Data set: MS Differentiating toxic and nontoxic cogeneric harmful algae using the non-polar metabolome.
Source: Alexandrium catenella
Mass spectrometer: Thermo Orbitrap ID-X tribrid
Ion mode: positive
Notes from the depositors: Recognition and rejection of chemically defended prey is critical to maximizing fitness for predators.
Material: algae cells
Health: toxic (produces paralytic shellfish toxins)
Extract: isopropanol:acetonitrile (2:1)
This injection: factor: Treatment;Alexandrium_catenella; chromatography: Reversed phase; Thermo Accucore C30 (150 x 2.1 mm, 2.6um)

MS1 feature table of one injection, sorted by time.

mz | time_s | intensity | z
900.802 | 529 | 1.2e6 | 1
930.849 | 529 | 9.7e5 | 1
949.744 | 529 | 7.9e5 | 1
897.731 | 529 | 7.2e5 | 1
1766.540 | 530 | 8.9e5 | 1
1787.599 | 530 | 5.5e5 | 1
932.864 | 531 | 4.3e6 | 1
918.849 | 531 | 1.6e6 | -
917.828 | 531 | 1.5e6 | -
958.880 | 531 | 7.9e5 | -
929.828 | 531 | 1.3e6 | 1
1768.579 | 531 | 8.5e5 | -
884.766 | 532 | 1.1e6 | -
908.807 | 532 | 3.0e6 | 1
603.535 | 532 | 2.1e6 | 1
918.831 | 532 | 1.1e6 | -
890.817 | 532 | 8.4e5 | -
1267.078 | 532 | 7.4e5 | -
549.488 | 532 | 7.0e5 | -
1742.563 | 533 | 9.0e5 | -
833.760 | 533 | 5.3e5 | -
882.791 | 533 | 3.2e6 | 1
919.852 | 533 | 1.1e6 | -
884.231 | 533 | 6.2e5 | -
869.466 | 533 | 5.1e5 | -
551.503 | 534 | 3.9e6 | 1
1714.570 | 534 | 2.7e6 | -
173.449 | 534 | 2.2e6 | -
1850.489 | 534 | 8.3e5 | -
892.815 | 534 | 7.8e5 | -
859.775 | 534 | 5.5e5 | -
857.886 | 534 | 5.2e5 | -
1716.546 | 534 | 4.9e5 | -
173.448 | 534 | 2.0e6 | -
892.832 | 534 | 1.5e6 | 1
894.848 | 535 | 3.8e6 | -
906.849 | 535 | 2.9e6 | 1
896.855 | 535 | 1.0e6 | -
361.222 | 535 | 7.3e5 | -
1144.948 | 535 | 5.5e5 | -
